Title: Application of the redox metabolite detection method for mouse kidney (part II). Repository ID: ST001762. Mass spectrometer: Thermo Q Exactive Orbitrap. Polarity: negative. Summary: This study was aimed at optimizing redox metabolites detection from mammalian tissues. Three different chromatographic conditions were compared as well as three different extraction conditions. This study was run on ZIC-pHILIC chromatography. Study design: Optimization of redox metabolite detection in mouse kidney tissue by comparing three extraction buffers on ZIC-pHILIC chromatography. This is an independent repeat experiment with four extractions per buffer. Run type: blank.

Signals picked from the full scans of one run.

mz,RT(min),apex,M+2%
234.158,7.90,3.1e4,-
88.040,7.90,2.7e4,-
94.977,7.92,4.8e4,-
352.894,7.92,3.2e4,-
141.056,7.92,3.0e4,-
154.015,7.92,2.6e4,-
118.041,7.95,5.0e4,-
128.997,7.95,4.4e4,-
122.033,7.95,3.5e4,-
421.854,7.95,3.1e4,-
178.095,7.95,3.0e4,-
414.846,7.95,2.8e4,-
442.835,7.95,2.8e4,-
221.182,7.95,2.8e4,-
161.046,7.97,3.3e4,-
113.024,8.00,4.8e4,-
159.066,8.00,4.2e4,-
127.897,8.00,4.2e4,-
254.221,8.00,3.8e4,-
100.961,8.00,3.6e4,-
335.902,8.00,3.3e4,-
262.153,8.00,2.7e4,-
277.931,8.00,2.6e4,-
368.871,8.00,2.6e4,-
288.909,8.02,4.6e4,-
466.853,8.02,2.8e4,-
110.025,8.05,4.3e4,-
223.076,8.05,3.1e4,-
169.124,8.05,2.9e4,-
361.870,8.05,2.9e4,-
137.987,8.05,2.5e4,-
170.082,8.07,4.9e4,-
440.861,8.07,3.7e4,-
150.002,8.07,3.6e4,-
338.895,8.07,2.6e4,-
99.045,8.10,4.0e4,-
116.080,8.10,4.0e4,-
266.151,8.10,3.4e4,-
432.849,8.10,2.8e4,-
188.093,8.12,3.7e4,-
221.182,8.12,3.4e4,-
131.071,8.12,3.0e4,-
249.171,8.12,2.4e4,-
169.087,8.15,4.9e4,-
290.029,8.15,3.9e4,-
391.909,8.15,3.6e4,-
356.862,8.15,2.8e4,-
127.040,8.17,3.8e4,-
277.145,8.17,3.3e4,-
260.880,8.17,2.6e4,-
300.911,8.17,2.5e4,-
410.825,8.20,4.3e4,-
155.071,8.20,4.2e4,-
352.895,8.20,4.0e4,-
96.009,8.20,3.3e4,-
112.999,8.22,5.6e4,-
107.050,8.22,4.2e4,-
169.135,8.22,2.8e4,-
227.129,8.22,2.5e4,-
94.977,8.25,5.8e4,-
185.082,8.25,5.3e4,-
125.900,8.25,4.2e4,-
167.058,8.25,3.7e4,-
137.967,8.25,3.7e4,-
163.113,8.25,2.8e4,-
192.103,8.25,2.8e4,-
223.077,8.25,2.6e4,-
431.030,8.25,2.6e4,-
235.905,8.25,2.6e4,-
149.995,8.27,3.6e4,-
240.888,8.27,3.2e4,-
520.811,8.30,4.4e4,-
170.028,8.30,3.5e4,-
219.940,8.30,3.5e4,-
193.123,8.30,2.9e4,-
141.056,8.30,2.8e4,-
432.816,8.30,2.8e4,-
260.918,8.30,2.8e4,-
157.051,8.32,5.4e4,-
169.087,8.32,4.2e4,-
275.935,8.32,3.4e4,-
137.987,8.32,3.3e4,-
173.082,8.32,3.2e4,-
122.033,8.32,2.8e4,-
187.098,8.35,5.7e4,-
194.082,8.35,4.2e4,-
169.123,8.35,3.7e4,-
526.819,8.35,3.1e4,-
428.837,8.35,3.1e4,-
151.076,8.35,2.9e4,-
168.050,8.35,2.6e4,-
127.897,8.35,2.6e4,-
464.991,8.35,2.6e4,-
361.888,8.35,2.5e4,-
88.988,8.35,2.4e4,-
141.092,8.37,4.0e4,-
170.082,8.37,3.4e4,-
116.935,8.37,2.9e4,-
172.917,8.40,4.0e4,-
103.040,8.40,3.8e4,-
111.045,8.40,3.5e4,-
300.904,8.40,3.4e4,-
372.866,8.40,3.3e4,-
311.901,8.40,3.2e4,-
459.327,8.40,3.2e4,-
249.171,8.40,2.5e4,-
120.972,8.40,2.5e4,-
125.900,8.42,4.5e4,-
150.938,8.42,4.4e4,-
126.092,8.42,4.0e4,-
290.029,8.42,3.2e4,-
150.002,8.42,3.2e4,-
184.961,8.42,3.0e4,-
304.861,8.42,2.7e4,-
86.025,8.42,2.7e4,-
236.870,8.42,2.7e4,-
242.873,8.42,2.6e4,-
442.833,8.42,2.5e4,-
378.859,8.42,2.4e4,-
92.022,8.45,4.4e4,-
312.879,8.45,3.7e4,-
359.892,8.45,3.1e4,-
223.134,8.45,3.1e4,-
434.856,8.45,2.9e4,-
277.931,8.45,2.8e4,-
267.233,8.45,2.8e4,-
94.977,8.47,5.3e4,-
227.071,8.47,4.0e4,-
111.009,8.47,3.7e4,-
267.160,8.47,2.6e4,-
210.932,8.50,3.4e4,-
172.143,8.50,3.1e4,-
222.927,8.50,2.6e4,-
322.885,8.50,2.5e4,-
377.983,8.50,2.4e4,-
169.087,8.52,4.7e4,-
240.888,8.52,4.3e4,-
159.066,8.52,3.9e4,-
440.861,8.52,3.6e4,-
153.092,8.52,3.5e4,-
354.871,8.52,3.3e4,-
131.071,8.52,3.0e4,-
187.061,8.52,2.9e4,-
260.918,8.52,2.6e4,-
188.020,8.52,2.6e4,-
185.118,8.55,5.3e4,-
146.025,8.55,3.6e4,-
275.935,8.55,3.6e4,-
122.025,8.55,3.6e4,-
213.143,8.55,3.4e4,-
312.901,8.55,3.2e4,-
163.113,8.55,3.1e4,-
111.045,8.55,2.7e4,-
291.895,8.55,2.5e4,-
450.817,8.55,2.4e4,-
114.020,8.57,3.6e4,-
194.082,8.57,3.5e4,-
116.080,8.57,3.4e4,-
107.050,8.57,2.9e4,-
146.966,8.60,5.3e4,-
236.105,8.60,5.1e4,-
266.151,8.60,4.6e4,-
309.174,8.60,4.6e4,-
340.204,8.60,4.4e4,-
355.188,8.60,3.9e4,-
353.201,8.60,3.8e4,-
313.165,8.60,3.3e4,-
277.145,8.60,3.0e4,-
133.014,8.60,2.8e4,-
254.919,8.60,2.6e4,-
172.917,8.62,4.2e4,-
206.047,8.62,4.0e4,-
167.058,8.62,3.2e4,-
111.020,8.62,3.0e4,-
370.869,8.62,2.5e4,-
223.077,8.62,2.5e4,-
125.900,8.65,5.2e4,-
127.040,8.65,3.6e4,-
137.967,8.65,3.1e4,-
362.865,8.65,2.7e4,-
121.041,8.65,2.6e4,-
348.883,8.65,2.6e4,-
173.082,8.65,2.6e4,-
368.871,8.65,2.5e4,-
145.123,8.67,5.2e4,-
182.010,8.67,4.7e4,-
117.056,8.67,4.0e4,-
103.040,8.67,3.8e4,-
234.872,8.67,3.4e4,-
213.143,8.67,3.4e4,-
150.938,8.67,3.4e4,-
193.123,8.67,3.1e4,-
359.880,8.67,2.7e4,-
239.202,8.67,2.5e4,-
169.087,8.70,5.6e4,-
115.004,8.70,5.1e4,-
110.025,8.70,4.3e4,-
382.858,8.70,3.6e4,-
188.093,8.70,2.9e4,-
262.919,8.70,2.6e4,-
112.999,8.72,4.9e4,-
361.870,8.72,3.6e4,-
236.105,8.72,3.0e4,-
450.817,8.72,2.8e4,-
361.888,8.72,2.7e4,-
380.906,8.72,2.6e4,-
256.903,8.72,2.6e4,-
335.902,8.75,3.6e4,-
137.024,8.75,3.1e4,-
150.002,8.77,4.1e4,-
312.011,8.77,3.4e4,-
254.221,8.77,3.2e4,-
255.901,8.77,3.0e4,-
370.869,8.77,2.8e4,-
163.113,8.77,2.7e4,-
210.932,8.80,5.1e4,-
155.071,8.80,4.6e4,-
77.970,8.80,3.9e4,-
438.866,8.80,3.4e4,-
450.817,8.80,3.1e4,-
290.029,8.80,2.5e4,-
227.071,8.82,2.8e4,-
169.135,8.82,2.8e4,-
277.931,8.82,2.6e4,-
152.035,8.82,2.6e4,-
99.009,8.85,4.5e4,-
211.134,8.85,2.7e4,-
260.880,8.85,2.6e4,-
356.861,8.85,2.4e4,-
192.103,8.85,2.4e4,-
128.997,8.87,4.1e4,-
141.056,8.87,4.0e4,-
337.898,8.87,3.3e4,-
414.846,8.87,3.2e4,-
362.867,8.87,3.0e4,-
338.896,8.87,2.6e4,-
291.896,8.90,3.0e4,-
183.103,8.92,4.5e4,-
199.098,8.92,4.1e4,-
116.080,8.92,3.8e4,-
100.961,8.92,3.1e4,-
359.892,8.92,2.6e4,-
234.158,8.94,3.1e4,-
197.958,8.95,5.2e4,-
125.900,8.95,4.0e4,-
117.056,8.95,4.0e4,-
200.174,8.95,3.9e4,-
137.024,8.95,3.1e4,-
131.071,8.95,3.1e4,-
293.891,8.95,3.1e4,-
247.912,8.95,3.0e4,-
172.143,8.95,2.8e4,-
256.902,8.95,2.7e4,-
182.931,8.95,2.7e4,-
194.082,8.97,3.8e4,-
304.861,8.97,3.5e4,-
122.025,8.97,2.9e4,-
242.873,8.97,2.6e4,-
172.917,9.00,4.8e4,-
149.994,9.00,2.9e4,-
88.040,9.00,2.8e4,-
368.872,9.00,2.7e4,-
151.077,9.00,2.4e4,-
99.045,9.02,5.5e4,-
440.860,9.02,5.0e4,-
122.033,9.02,4.5e4,-
234.872,9.02,4.0e4,-
236.105,9.02,3.9e4,-
239.871,9.02,3.5e4,-
355.188,9.02,3.4e4,-
134.865,9.02,3.1e4,-
105.056,9.02,2.9e4,-
253.144,9.02,2.8e4,-
414.846,9.02,2.7e4,-
353.200,9.02,2.5e4,-
337.206,9.02,2.5e4,-
223.077,9.02,2.5e4,-
206.047,9.05,3.0e4,-
126.092,9.05,2.8e4,-
234.158,9.05,2.8e4,-
550.779,9.05,2.6e4,-
436.828,9.07,3.4e4,-
362.866,9.07,3.0e4,-
314.930,9.07,2.8e4,-
148.962,9.10,4.2e4,-
146.025,9.10,4.0e4,-
128.997,9.10,3.8e4,-
227.071,9.10,3.1e4,-
253.145,9.10,2.9e4,-
428.838,9.10,2.5e4,-
149.097,9.12,5.3e4,-
224.166,9.12,3.5e4,-
221.182,9.12,3.4e4,-
280.207,9.12,3.3e4,-
265.164,9.12,2.7e4,-
220.887,9.12,2.7e4,-
116.035,9.15,4.5e4,-
284.268,9.15,3.6e4,-
187.098,9.15,3.3e4,-
321.895,9.15,3.2e4,-
239.129,9.15,2.6e4,-
111.009,9.17,3.9e4,-
213.143,9.17,3.5e4,-
133.066,9.17,2.8e4,-
262.919,9.17,2.7e4,-
399.872,9.17,2.5e4,-
280.917,9.17,2.5e4,-
412.849,9.17,2.4e4,-
161.046,9.20,5.6e4,-
156.952,9.20,5.5e4,-
115.004,9.20,5.4e4,-
238.870,9.20,5.3e4,-
500.814,9.20,4.9e4,-
355.187,9.20,4.3e4,-
125.900,9.20,4.0e4,-
311.891,9.20,3.8e4,-
340.203,9.20,3.5e4,-
291.895,9.20,3.5e4,-
239.871,9.20,3.4e4,-
255.900,9.20,3.2e4,-
456.834,9.20,3.0e4,-
236.105,9.20,3.0e4,-
244.985,9.20,3.0e4,-
267.233,9.20,2.7e4,-
224.166,9.20,2.7e4,-
248.927,9.20,2.5e4,-
282.135,9.22,2.6e4,-
328.888,9.22,2.5e4,-
170.028,9.25,4.4e4,-
74.991,9.25,3.9e4,-
150.938,9.25,3.7e4,-
293.891,9.25,3.5e4,-
262.153,9.25,3.2e4,-
322.872,9.25,2.8e4,-
322.863,9.25,2.8e4,-
233.191,9.25,2.6e4,-
235.904,9.27,3.9e4,-
121.041,9.27,3.1e4,-
128.997,9.27,2.7e4,-
141.056,9.27,2.5e4,-
359.880,9.27,2.4e4,-
111.009,9.30,3.6e4,-
450.817,9.30,3.5e4,-
196.011,9.30,3.0e4,-
260.918,9.30,2.9e4,-
137.024,9.30,2.7e4,-
78.967,9.30,2.6e4,-
356.861,9.30,2.5e4,-
114.020,9.32,3.8e4,-
159.066,9.32,3.4e4,-
438.866,9.32,3.3e4,-
111.020,9.32,3.2e4,-
220.887,9.32,2.7e4,-
414.846,9.32,2.6e4,-
253.144,9.32,2.5e4,-
394.863,9.32,2.5e4,-
234.932,9.35,5.5e4,-
210.932,9.35,4.3e4,-
255.900,9.35,3.7e4,-
368.871,9.35,3.2e4,-
454.831,9.35,3.1e4,-
277.931,9.35,2.8e4,-
411.090,9.35,2.6e4,-
322.862,9.35,2.5e4,-
166.023,9.37,5.5e4,-
157.051,9.37,5.0e4,-
127.040,9.37,3.4e4,-
116.035,9.37,3.2e4,-
256.902,9.37,2.9e4,-
227.129,9.37,2.7e4,-
229.935,9.37,2.7e4,-
94.977,9.40,5.2e4,-
442.836,9.40,3.4e4,-
213.143,9.40,3.4e4,-
120.972,9.40,2.9e4,-
134.865,9.40,2.8e4,-
133.066,9.40,2.7e4,-
359.880,9.40,2.6e4,-
354.870,9.40,2.5e4,-
211.134,9.40,2.5e4,-
360.877,9.40,2.4e4,-
178.095,9.42,2.5e4,-
325.876,9.45,3.5e4,-
114.020,9.45,3.4e4,-
306.860,9.45,3.4e4,-
224.916,9.45,3.2e4,-
378.859,9.45,2.5e4,-
322.872,9.45,2.4e4,-
94.984,9.47,5.8e4,-
206.937,9.47,3.8e4,-
194.082,9.47,3.8e4,-
234.158,9.47,3.6e4,-
116.080,9.47,3.4e4,-
240.888,9.47,3.2e4,-
291.895,9.47,2.8e4,-
361.870,9.47,2.7e4,-
526.818,9.47,2.6e4,-
163.113,9.47,2.5e4,-
146.025,9.50,4.4e4,-
154.087,9.50,4.1e4,-
